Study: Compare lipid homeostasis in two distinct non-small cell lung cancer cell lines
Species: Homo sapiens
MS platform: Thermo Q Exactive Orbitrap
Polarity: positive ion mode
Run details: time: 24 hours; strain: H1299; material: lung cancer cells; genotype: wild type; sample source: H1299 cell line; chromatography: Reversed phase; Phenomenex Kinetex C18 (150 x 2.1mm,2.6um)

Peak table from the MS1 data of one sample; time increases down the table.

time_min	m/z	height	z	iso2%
12.32	897.6217	1.8e6	1	17
12.32	897.6478	7.5e5	-	-
12.32	674.5826	5.1e5	-	-
12.33	787.5673	1.3e6	-	-
12.33	902.5772	6.7e5	1	-
12.33	794.5905	3.8e5	-	-
12.33	795.5939	3.2e5	-	-
12.34	880.5939	2.9e6	1	-
12.34	814.6031	2.2e6	1	18
12.34	781.5473	1.9e6	1	28
12.34	788.5699	1.2e6	-	-
12.34	761.6412	1.2e6	1	24
12.34	692.5761	6.4e5	-	-
12.34	674.5657	3.3e5	-	-
12.35	755.5275	4.3e5	-	-
12.36	884.6048	2.4e6	1	-
12.36	778.5373	1.8e6	1	-
12.36	789.5738	1.7e6	1	87
12.36	896.6450	1.1e6	-	-
12.36	786.5639	1.0e6	-	-
12.36	914.5755	7.7e5	1	-
12.36	890.6242	7.5e5	-	-
12.36	831.5631	6.9e5	-	-
12.36	785.5608	6.5e5	-	-
12.36	784.5574	6.2e5	-	-
12.36	911.5634	5.8e5	-	-
12.36	898.6507	3.8e5	-	-
12.36	904.6716	3.6e5	1	96
12.36	661.5668	3.3e5	-	-
12.37	700.5484	2.6e6	-	-
12.37	703.5586	2.6e6	-	-
12.37	654.5435	2.1e6	1	25
12.37	704.5619	2.0e6	-	-
12.37	705.5652	1.7e6	1	66
12.37	651.5338	1.6e6	1	22
12.37	696.5352	1.6e6	1	110
12.37	828.5530	1.2e6	1	-
12.37	931.5999	8.6e5	1	-
12.37	896.7382	6.6e5	-	-
12.37	664.5768	5.7e5	1	102
12.37	928.5898	5.7e5	1	-
12.37	891.7209	5.6e5	-	-
12.37	662.5702	4.6e5	-	-
12.37	865.6837	4.6e5	-	-
12.37	871.6541	4.3e5	-	-
12.37	668.5897	3.5e5	-	-
12.38	702.5549	2.9e6	-	-
12.38	892.7250	8.1e5	1	98
12.38	663.5736	4.1e5	-	-
12.38	888.7113	2.0e6	1	52
12.38	695.5317	1.8e6	-	-
12.38	699.5451	1.3e6	-	-
12.38	802.5895	1.0e6	-	-
12.38	872.6573	5.5e5	-	-
12.38	867.6407	4.9e5	-	-
12.38	860.6676	3.8e5	1	-
12.39	880.6848	3.1e6	1	-
12.39	844.6135	3.0e6	1	16
12.39	520.5082	2.3e6	1	11
12.39	856.6539	2.1e6	1	22
12.39	878.6779	2.1e6	1	-
12.39	873.6612	1.8e6	-	-
12.39	905.6238	1.3e6	-	-
12.39	850.6335	1.1e6	1	21
12.39	864.6800	6.9e5	-	-
12.39	832.5685	6.2e5	1	-
12.39	933.6121	5.3e5	-	-
12.39	1026.6930	4.9e5	1	-
12.39	897.7417	4.1e5	-	-
12.39	918.5948	3.4e5	-	-
12.39	807.6058	3.4e5	-	-
12.40	920.6439	2.0e6	-	-
12.40	538.5187	1.1e6	1	-
12.40	803.5931	9.9e5	-	-
12.40	688.4903	8.8e5	-	-
12.40	866.6874	7.0e5	1	87
12.40	908.6330	3.3e5	-	-
12.41	916.6303	3.0e6	-	-
12.41	896.5941	3.0e6	-	-
12.41	646.5974	2.8e6	1	24
12.41	895.5906	2.4e6	-	-
12.41	921.6472	2.1e6	1	53
12.41	912.6167	1.6e6	-	-
12.41	728.5217	6.0e5	1	-
12.41	924.5954	5.0e5	1	-
12.41	870.7005	3.2e5	-	-
12.42	915.6270	2.9e6	-	-
12.42	904.6203	2.6e6	-	-
12.42	914.6236	2.5e6	-	-
12.42	913.6202	2.0e6	-	-
12.42	762.5640	1.8e6	-	-
12.42	912.5553	1.8e6	1	-
12.42	906.6271	1.5e6	-	-
12.42	769.5874	1.4e6	1	36
12.42	760.5577	1.3e6	-	-
12.42	799.5802	1.1e6	-	-
12.42	662.5110	7.3e5	1	-
12.42	834.6216	7.1e5	-	-
12.42	921.5859	6.0e5	-	-
12.42	620.5011	3.7e5	-	-
